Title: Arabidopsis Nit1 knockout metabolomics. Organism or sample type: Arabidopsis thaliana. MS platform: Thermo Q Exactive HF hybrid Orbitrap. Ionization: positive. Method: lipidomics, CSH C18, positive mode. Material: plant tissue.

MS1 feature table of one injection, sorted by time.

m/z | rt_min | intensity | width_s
1154.0040 | 3.00 | 3.5e6 | 2
810.5290 | 3.00 | 1.5e6 | 4
991.5613 | 3.00 | 1.0e6 | 5
986.6059 | 3.00 | 7.3e5 | 4
466.3744 | 3.00 | 6.5e5 | 2
1161.3300 | 3.00 | 5.0e5 | 2
970.6106 | 3.00 | 4.6e5 | 3
362.3269 | 3.00 | 4.1e6 | 2
801.4776 | 3.00 | 2.6e6 | 4
796.5201 | 3.00 | 1.7e6 | 4
327.2898 | 3.00 | 1.0e6 | 2
711.5758 | 3.00 | 9.5e5 | 2
435.2702 | 3.00 | 6.8e5 | 3
429.2528 | 3.00 | 4.4e5 | 3
284.2950 | 3.01 | 1.1e6 | 2
792.5189 | 3.01 | 9.2e5 | 3
992.5649 | 3.02 | 6.7e5 | 4
544.3643 | 3.02 | 6.2e5 | 2
555.3147 | 3.02 | 5.2e5 | 6
830.4566 | 3.03 | 1.5e6 | 3
778.5108 | 3.03 | 8.9e5 | 4
845.5033 | 3.03 | 8.1e5 | 2
550.3593 | 3.03 | 6.9e5 | 6
973.5505 | 3.03 | 1.0e6 | 3
736.4772 | 3.03 | 6.7e5 | 2
748.4767 | 3.05 | 7.8e5 | 2
1059.8459 | 3.06 | 1.2e6 | 9
1059.5926 | 3.06 | 8.6e5 | 2
219.0477 | 3.06 | 6.1e5 | 75
439.3579 | 3.06 | 4.8e5 | 2
427.7809 | 3.06 | 4.6e5 | 3
510.4368 | 3.06 | 4.4e5 | 2
600.4170 | 3.07 | 2.8e6 | 5
918.6616 | 3.07 | 1.1e6 | 2
181.1224 | 3.07 | 1.1e6 | 3
796.5509 | 3.07 | 9.9e5 | 2
150.3535 | 3.07 | 8.1e5 | 3
457.3683 | 3.07 | 7.5e5 | 2
854.5555 | 3.07 | 7.4e5 | 4
491.3525 | 3.07 | 6.1e5 | 3
150.3574 | 3.07 | 5.2e5 | 3
645.4655 | 3.07 | 4.8e5 | 2
467.2796 | 3.07 | 7.2e5 | 4
1076.9007 | 3.08 | 4.8e6 | 3
311.2372 | 3.09 | 3.9e6 | 2
1082.5736 | 3.09 | 7.8e5 | 3
1084.2304 | 3.09 | 6.6e5 | 3
780.5268 | 3.10 | 1.7e6 | 2
214.0778 | 3.10 | 1.5e6 | 16
1060.5980 | 3.10 | 7.8e5 | 12
478.4110 | 3.10 | 5.1e5 | 3
855.5588 | 3.10 | 4.6e5 | 4
599.4103 | 3.10 | 1.9e6 | 4
450.3796 | 3.10 | 1.6e6 | 3
415.3424 | 3.10 | 7.0e5 | 3
214.1056 | 3.10 | 5.1e5 | 14
433.3527 | 3.10 | 4.4e5 | 3
379.2637 | 3.11 | 1.8e6 | 3
363.2688 | 3.11 | 7.2e5 | 3
437.3420 | 3.12 | 2.5e6 | 2
1060.8481 | 3.12 | 7.5e5 | 6
302.1449 | 3.12 | 6.1e5 | 4
477.3348 | 3.12 | 5.5e5 | 2
790.5601 | 3.12 | 4.5e5 | 2
440.7891 | 3.13 | 5.2e5 | 3
214.0742 | 3.13 | 5.2e5 | 6
441.3942 | 3.14 | 3.9e6 | 2
481.3867 | 3.14 | 2.4e6 | 2
341.2691 | 3.14 | 7.7e5 | 2
159.0305 | 3.14 | 7.1e5 | 18
754.4669 | 3.15 | 1.5e6 | 2
567.4206 | 3.15 | 1.2e6 | 2
812.5063 | 3.15 | 7.5e5 | 2
636.4481 | 3.15 | 5.2e5 | 2
479.2517 | 3.15 | 1.9e6 | 4
489.2806 | 3.15 | 1.7e6 | 4
708.5184 | 3.15 | 1.3e6 | 2
788.5440 | 3.15 | 8.2e5 | 2
770.5342 | 3.15 | 6.6e5 | 2
483.2635 | 3.15 | 6.2e5 | 3
814.5583 | 3.15 | 5.2e5 | 7
655.4186 | 3.15 | 5.0e5 | 2
819.5969 | 3.16 | 4.6e6 | 3
437.2669 | 3.16 | 4.0e6 | 3
485.3610 | 3.16 | 1.1e6 | 2
786.5290 | 3.16 | 6.5e5 | 2
265.2529 | 3.16 | 4.7e5 | 3
826.5605 | 3.17 | 4.9e6 | 2
600.4178 | 3.17 | 4.4e6 | 5
783.4663 | 3.17 | 2.3e6 | 2
1148.6725 | 3.17 | 2.0e6 | 2
778.5093 | 3.17 | 6.4e5 | 2
463.3790 | 3.17 | 4.6e5 | 2
826.5206 | 3.18 | 1.6e6 | 3
844.4982 | 3.18 | 7.0e5 | 2
428.7890 | 3.19 | 6.4e5 | 4
567.4414 | 3.19 | 6.0e5 | 2
160.0230 | 3.19 | 5.0e5 | 19
325.2209 | 3.19 | 5.0e5 | 5
849.4534 | 3.19 | 4.8e5 | 2
